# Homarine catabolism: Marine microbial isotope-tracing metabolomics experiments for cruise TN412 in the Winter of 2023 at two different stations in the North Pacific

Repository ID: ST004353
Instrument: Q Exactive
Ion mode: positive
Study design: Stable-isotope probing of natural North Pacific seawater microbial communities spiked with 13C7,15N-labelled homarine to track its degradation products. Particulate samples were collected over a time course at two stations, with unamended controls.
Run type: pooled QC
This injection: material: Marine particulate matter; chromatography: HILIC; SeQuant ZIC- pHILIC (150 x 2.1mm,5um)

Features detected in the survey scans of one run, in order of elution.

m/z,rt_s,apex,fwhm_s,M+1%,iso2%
220.920,726,3.9e4,40,-,-
111.067,726,3.7e4,28,-,-
112.051,726,3.1e4,8,-,-
113.110,727,9.4e4,13,-,-
239.022,727,8.9e4,47,-,-
195.975,727,6.4e4,36,-,-
223.987,727,6.1e4,24,-,-
222.953,727,4.2e4,15,-,-
244.935,727,3.7e4,24,-,-
96.045,727,3.6e4,33,-,-
162.929,727,3.3e4,33,-,-
105.045,727,3.1e4,16,-,-
237.987,728,1.1e5,42,-,-
266.124,728,1.0e5,13,-,-
94.546,728,7.3e4,13,-,-
241.019,728,4.6e4,39,-,-
275.091,728,4.4e4,26,-,-
184.083,728,4.4e4,11,-,-
382.130,728,3.9e4,51,-,-
178.963,729,3.9e4,27,-,-
60.058,730,6.3e4,12,-,-
97.029,730,3.1e4,13,-,-
319.114,730,6.4e4,11,-,-
163.033,730,4.4e4,6,-,-
245.099,731,1.2e5,13,28,-
91.055,731,1.2e5,4,-,-
238.988,731,5.3e4,34,-,-
72.045,731,3.7e4,11,-,-
325.113,732,4.7e4,10,-,-
360.150,733,2.6e5,12,15,-
88.040,733,1.4e5,12,-,-
95.050,733,1.1e5,16,-,-
340.036,733,4.1e4,8,-,-
348.071,734,2.8e5,16,-,-
324.077,734,3.9e4,55,-,-
132.077,734,3.7e4,11,-,-
127.039,734,3.6e4,18,-,-
239.964,734,3.3e4,25,-,-
169.046,735,3.8e4,8,-,-
75.100,736,7.1e4,20,-,-
91.055,737,1.2e5,170,-,-
87.045,739,2.8e5,11,-,-
354.051,739,7.3e4,28,-,-
69.034,739,5.7e4,10,-,-
168.012,739,3.8e4,12,-,-
91.543,739,3.5e4,17,-,-
349.074,739,3.2e4,13,-,-
210.097,740,5.6e4,11,-,-
354.099,740,4.1e4,63,-,-
94.546,741,7.4e4,16,-,-
168.044,741,6.2e4,20,-,-
198.008,741,2.9e4,45,-,-
179.028,742,4.1e4,11,-,-
127.087,742,3.2e4,11,-,-
73.077,743,2.7e5,4,-,-
101.071,743,1.8e5,4,-,-
112.087,743,1.5e5,4,-,-
97.077,743,1.3e5,4,-,-
137.082,743,1.1e5,4,-,-
84.045,743,1.1e5,5,-,-
140.082,743,8.8e4,4,-,-
85.077,743,6.7e4,9,-,-
128.082,743,5.3e4,6,-,-
114.067,743,5.0e4,4,-,-
151.097,743,4.2e4,4,-,-
87.092,743,4.0e4,5,-,-
100.051,743,3.1e4,27,-,-
101.060,743,3.1e4,16,-,-
108.056,743,3.0e4,36,-,-
115.087,743,3.0e4,9,-,-
116.082,743,2.9e4,7,-,-
180.062,744,1.6e5,10,-,-
238.045,744,6.4e4,11,-,-
361.183,744,4.1e4,11,-,-
113.110,744,9.4e4,13,-,-
338.182,744,3.6e4,20,-,-
238.053,745,7.1e4,9,21,-
177.994,745,5.8e4,11,-,-
237.019,745,4.6e4,10,-,-
238.033,745,4.0e4,10,-,-
190.071,746,1.2e5,9,-,-
112.051,746,4.3e4,8,-,-
279.059,746,3.8e4,10,-,-
88.076,748,2.6e5,21,-,-
349.124,748,1.2e5,11,-,-
136.063,748,6.3e4,8,-,-
284.295,748,5.7e4,12,-,-
203.114,748,4.7e4,10,-,-
95.050,749,9.4e4,7,-,-
212.053,749,3.2e4,12,-,-
233.113,750,6.0e4,20,-,-
86.051,750,4.3e4,5,-,-
77.039,750,3.4e4,29,-,-
274.069,751,1.0e5,9,-,-
60.058,751,7.3e4,18,-,-
132.055,751,3.4e4,10,-,-
168.078,752,9.1e4,15,-,-
93.070,752,7.1e4,6,-,-
202.071,752,6.6e4,9,-,-
252.108,752,4.7e4,8,-,-
145.061,752,3.4e4,16,-,-
357.027,752,3.3e4,18,-,-
336.053,752,3.2e4,12,-,-
118.062,753,1.8e5,10,-,-
130.159,753,3.7e4,72,-,-
250.051,754,1.2e5,12,-,-
192.024,754,1.1e5,12,-,-
291.029,754,8.3e4,15,-,-
233.124,754,6.1e4,13,-,-
213.054,754,5.6e4,12,-,-
165.051,754,4.7e4,11,-,-
151.071,755,2.8e5,10,-,-
89.055,755,2.8e5,9,-,-
88.058,755,2.7e5,7,-,-
131.047,755,2.7e5,9,-,-
233.038,755,2.4e5,13,-,-
135.067,755,2.4e5,11,-,-
136.064,755,2.3e5,10,-,-
153.071,755,2.0e5,9,-,-
317.083,755,1.8e5,7,12,17
339.065,755,1.2e5,8,19,-
232.004,755,1.0e5,15,-,-
292.063,755,7.8e4,15,-,-
134.063,755,6.3e4,11,-,-
131.034,755,4.9e4,11,-,-
135.060,755,4.6e4,9,-,-
270.148,755,4.5e4,19,-,-
226.038,755,3.5e4,10,-,-
259.148,755,3.3e4,17,-,-
294.060,755,3.1e4,10,-,-
333.061,755,3.0e4,6,-,-
252.083,756,2.4e5,10,15,14
85.042,756,2.2e5,8,14,17
152.074,756,2.1e5,10,-,-
170.042,756,2.1e5,7,-,-
152.068,756,1.4e5,12,-,-
227.034,756,1.2e5,12,-,-
171.076,756,9.6e4,9,-,-
527.159,756,7.6e4,15,-,-
94.546,756,7.5e4,15,-,-
80.050,756,6.9e4,64,-,-
106.069,756,6.7e4,10,-,-
107.066,756,6.4e4,9,-,-
133.060,756,6.3e4,10,-,-
85.029,756,6.0e4,10,-,-
103.052,756,5.4e4,10,-,-
134.057,756,4.5e4,10,-,-
380.079,756,3.9e4,6,-,-
83.038,756,3.8e4,22,-,-
88.052,756,3.7e4,22,-,-
307.006,756,3.4e4,14,-,-
361.047,756,3.3e4,10,-,-
60.064,757,2.0e5,63,-,-
229.067,757,1.3e5,12,-,-
99.056,757,1.2e5,365,-,-
113.110,757,9.4e4,204,-,-
249.016,757,4.2e4,10,-,-
308.041,757,4.1e4,13,-,-
235.036,757,3.1e4,17,-,-
206.078,757,3.1e4,10,-,-
333.188,757,3.1e4,8,-,-
293.064,757,3.0e4,9,-,-
216.073,757,3.0e4,8,-,-
102.034,758,7.9e4,8,-,-
113.071,759,1.1e5,16,-,-
218.150,759,1.1e5,11,-,-
398.042,759,9.8e4,17,-,-
276.167,759,6.2e4,12,-,-
198.085,759,5.6e4,7,-,-
538.198,759,3.3e4,15,-,-
124.087,759,1.8e5,96,-,-
259.031,759,8.8e4,10,-,-
219.098,759,6.3e4,16,-,-
236.073,759,5.8e4,21,-,-
488.092,759,3.8e4,6,-,-
177.100,759,3.8e4,7,-,-
112.051,759,3.6e4,14,-,-
510.074,759,3.4e4,7,-,-
366.109,759,3.0e4,9,-,-
201.087,759,3.0e4,10,-,-
236.113,760,1.8e5,16,-,-
95.050,760,8.4e4,4,-,-
363.033,760,5.8e4,13,-,-
399.145,760,5.0e4,18,-,-
125.020,760,4.0e4,20,-,-
257.267,760,3.3e4,8,-,-
341.052,761,2.0e5,10,-,-
112.087,761,9.7e4,15,22,-
97.077,761,8.3e4,17,-,-
102.067,761,8.0e4,8,-,-
93.070,761,7.4e4,189,-,-
137.082,761,5.6e4,22,-,-
319.070,761,5.2e4,11,-,-
115.087,761,4.5e4,10,-,-
91.051,761,3.9e4,15,-,-
165.114,761,3.7e4,24,-,-
127.087,761,3.3e4,15,-,-
522.203,762,4.1e4,18,-,-
73.533,762,3.7e4,33,-,-
87.092,763,5.0e4,9,-,-
